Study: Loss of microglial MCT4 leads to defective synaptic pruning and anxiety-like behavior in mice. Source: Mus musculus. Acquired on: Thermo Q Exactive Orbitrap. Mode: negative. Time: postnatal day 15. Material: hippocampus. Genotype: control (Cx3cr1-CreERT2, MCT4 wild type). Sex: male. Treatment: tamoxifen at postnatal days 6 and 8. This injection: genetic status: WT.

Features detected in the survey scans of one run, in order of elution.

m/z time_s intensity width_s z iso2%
164.977 255 7.4e3 8 - -
314.927 255 6.7e3 19 - -
128.958 255 6.2e3 14 - -
274.906 255 6.0e3 17 - -
180.951 255 5.8e3 13 - -
196.935 255 5.4e3 21 - -
178.876 255 4.9e3 21 - -
258.852 255 4.9e3 18 - -
177.040 255 4.9e3 26 - -
300.953 255 4.0e3 2 - -
166.956 255 8.3e3 9 - -
234.981 255 5.2e3 5 - -
176.928 255 4.5e3 9 - -
174.933 255 4.2e3 13 - -
76.957 255 3.4e3 7 - -
92.024 256 1.1e5 30 - -
118.950 256 1.5e4 10 - -
262.852 256 1.3e4 15 - -
133.039 256 1.2e4 18 - -
138.909 256 1.0e4 9 - -
184.874 256 9.9e3 15 - -
149.046 256 8.1e3 26 - -
175.061 256 7.8e3 19 - -
180.972 256 7.7e3 5 - -
160.050 256 6.3e3 15 - -
242.941 256 5.9e3 10 - -
100.963 256 4.6e3 7 - -
180.874 256 4.4e3 12 - -
183.875 256 4.0e3 6 - -
97.028 256 3.6e3 5 - -
175.953 256 3.4e3 13 - -
144.110 256 3.4e3 11 - -
233.154 256 3.1e3 7 - -
95.979 256 1.1e5 17 - -
99.018 256 7.9e4 13 - -
116.933 256 1.1e4 6 - -
135.030 256 7.6e3 10 - -
256.854 256 6.0e3 20 - -
153.021 256 3.3e3 4 - -
76.002 257 4.7e3 3 - -
264.854 257 4.8e3 17 - -
227.004 257 4.3e3 7 - -
254.906 257 4.3e3 9 - -
322.873 257 3.7e3 8 - -
98.023 258 9.9e4 12 - -
149.034 258 4.2e3 11 - -
170.056 258 4.2e3 21 - -
145.086 258 3.9e3 4 - -
213.185 258 3.9e3 4 - -
176.942 258 3.2e3 3 - -
131.045 259 4.4e3 6 - -
137.023 259 3.0e3 3 - -
337.796 259 5.9e3 28 - -
112.954 259 3.5e3 4 - -
172.965 259 3.1e3 3 - -
336.795 259 3.0e3 3 - -
118.049 259 2.9e3 3 - -
115.002 260 7.2e3 2 - -
96.971 260 4.2e3 4 - -
217.988 260 3.6e3 4 - -
187.888 260 3.3e3 4 - -
162.018 261 3.7e3 9 - -
74.023 262 1.0e5 18 - -
135.030 262 1.1e4 6 - -
115.002 262 7.7e3 14 - -
83.026 262 4.8e3 6 - -
300.912 262 3.9e3 10 - -
173.056 262 3.9e3 3 - -
174.933 262 3.5e3 4 - -
80.000 262 4.3e3 4 - -
96.971 262 3.4e3 3 - -
116.932 263 7.2e3 2 - -
334.797 263 4.9e3 23 - -
97.974 263 4.4e3 17 - -
255.960 263 3.0e3 5 - -
116.923 264 8.2e3 8 - -
161.889 264 7.4e3 5 - -
80.024 264 4.1e3 41 - -
183.076 264 3.4e3 24 - -
233.978 264 2.9e3 6 - -
96.959 265 8.5e4 5 - -
253.866 265 4.1e3 6 - -
182.056 265 4.0e3 11 - -
141.010 265 3.6e3 7 - -
172.949 265 3.2e3 8 - -
318.848 266 4.2e3 22 - -
195.938 266 3.7e3 5 - -
336.795 266 3.0e3 7 - -
162.887 266 8.7e3 14 - -
233.924 266 4.5e3 13 - -
145.889 266 3.2e3 11 - -
125.054 267 2.9e3 8 - -
269.861 268 3.7e3 16 - -
180.077 268 3.7e3 3 - -
128.070 268 3.2e3 14 - -
159.040 268 3.1e3 5 - -
96.959 268 8.4e4 3 - -
162.102 268 5.0e3 12 - -
254.864 268 4.2e3 26 - -
135.030 269 8.9e3 10 - -
161.888 269 7.0e3 5 - -
272.860 269 5.2e3 25 - -
250.867 269 3.9e3 14 - -
78.965 269 3.9e3 18 - -
128.958 269 3.8e3 9 - -
199.896 269 3.8e3 8 - -
95.979 269 1.1e5 4 - -
256.865 269 5.5e3 22 - -
134.895 269 4.8e3 13 - -
270.859 269 4.5e3 8 - -
283.264 269 3.7e3 13 - -
177.902 269 3.2e3 5 - -
242.079 269 3.2e3 9 - -
96.959 270 8.5e4 3 - -
114.055 270 3.6e3 7 - -
155.007 270 3.5e3 26 - -
261.853 270 3.2e3 6 - -
192.077 270 3.5e3 4 - -
353.856 270 3.1e3 7 - -
100.998 271 5.8e4 5 - -
109.003 271 5.3e3 22 - -
161.889 271 4.7e3 9 - -
83.000 271 3.7e3 3 - -
276.942 271 3.5e3 3 - -
189.077 271 3.4e3 12 - -
146.071 271 3.4e3 7 - -
98.972 271 3.7e3 6 - -
139.014 271 3.4e3 6 - -
150.961 273 3.6e3 5 - -
75.026 273 3.2e3 8 - -
300.912 273 3.0e3 3 - -
113.034 273 6.1e4 32 - -
145.051 273 5.8e3 6 - -
94.039 273 4.1e3 27 - -
145.086 273 3.9e3 5 - -
227.004 273 3.5e3 24 - -
98.023 274 1.1e5 13 - -
135.030 274 9.5e3 11 - -
169.122 274 3.8e3 7 - -
184.072 274 3.8e3 15 - -
83.049 274 3.8e3 30 - -
168.041 274 3.8e3 7 - -
130.956 274 3.7e3 5 - -
130.058 274 3.5e3 7 - -
311.013 274 3.0e3 6 - -
172.949 274 2.9e3 3 - -
223.019 274 2.9e3 4 - -
181.875 274 3.1e3 7 - -
114.037 275 3.7e3 13 - -
191.056 275 3.9e3 4 - -
96.027 275 3.6e3 4 - -
158.943 275 2.9e3 13 - -
100.998 276 5.4e4 3 - -
115.002 276 6.1e3 12 - -
144.055 276 4.0e3 16 - -
96.959 278 8.8e4 8 - -
253.865 278 3.7e3 8 - -
146.071 279 3.4e3 8 - -
98.023 279 9.8e4 3 - -
162.888 279 5.2e3 12 - -
96.044 280 3.9e3 29 - -
194.988 280 3.2e3 16 - -
167.019 280 2.8e3 4 - -
139.013 280 3.2e3 3 - -
167.056 280 2.9e3 4 - -
173.056 281 3.5e3 15 - -
162.018 281 2.9e3 10 - -
142.024 282 3.6e3 9 - -
98.023 282 1.1e5 11 - -
103.013 282 9.3e4 31 - -
92.024 282 8.1e4 10 - -
153.021 282 4.0e3 23 - -
353.855 282 3.9e3 6 - -
156.040 282 3.2e3 16 - -
114.055 282 3.2e3 6 - -
167.070 282 3.1e3 9 - -
141.021 282 2.9e3 6 - -
137.023 283 4.2e3 5 - -
198.953 283 4.1e3 3 - -
129.018 283 3.9e3 3 - -
270.942 283 3.4e3 5 - -
161.912 283 3.2e3 24 - -
213.149 283 3.2e3 4 - -
123.038 283 3.0e3 7 - -
140.070 283 3.0e3 5 - -
135.030 283 8.6e3 4 - -
317.922 283 3.3e3 22 - -
286.912 284 4.0e3 10 - -
171.066 284 3.6e3 24 - -
128.070 284 3.3e3 7 - -
183.102 284 3.2e3 3 - -
135.030 285 7.0e3 3 - -
177.039 285 4.3e3 6 - -
101.979 285 3.4e3 9 - -
140.977 286 3.5e3 27 - -
129.018 286 3.1e3 3 - -
159.101 286 3.0e3 5 - -
100.998 287 4.4e4 4 - -
99.990 287 8.7e3 6 - -
115.002 287 5.5e3 4 - -
123.044 287 3.2e3 4 - -
91.029 288 8.3e4 5 - -
116.923 288 7.3e3 12 - -
235.100 288 3.3e3 7 - -
198.953 288 3.1e3 4 - -
311.013 288 3.7e3 11 - -
200.985 289 3.8e3 30 - -
176.928 289 3.5e3 4 - -
162.099 289 3.0e3 6 - -
115.002 290 5.9e3 7 - -
151.061 290 2.9e3 11 - -
103.013 291 9.9e4 9 - -
91.029 291 7.8e4 4 - -
92.024 291 7.8e4 7 - -
145.051 291 6.7e3 15 - -
177.902 291 3.2e3 13 - -
227.041 291 2.9e3 8 - -
98.023 291 1.0e5 6 - -
96.959 291 8.1e4 13 - -
168.041 291 4.6e3 9 - -
167.019 291 3.2e3 10 - -
136.014 292 2.9e3 6 - -
191.056 292 3.5e3 6 - -
137.054 292 2.9e3 13 - -
170.081 293 2.9e3 4 - -
252.969 293 2.9e3 13 - -
117.927 294 1.1e5 3 - -
76.968 294 8.9e4 3 - -
314.928 294 3.7e3 6 - -
98.023 296 1.0e5 5 - -
99.018 296 9.8e4 39 - -
158.992 296 3.4e3 5 - -
256.957 296 3.0e3 4 - -
180.940 297 3.0e3 4 - -
189.077 297 3.4e3 19 - -
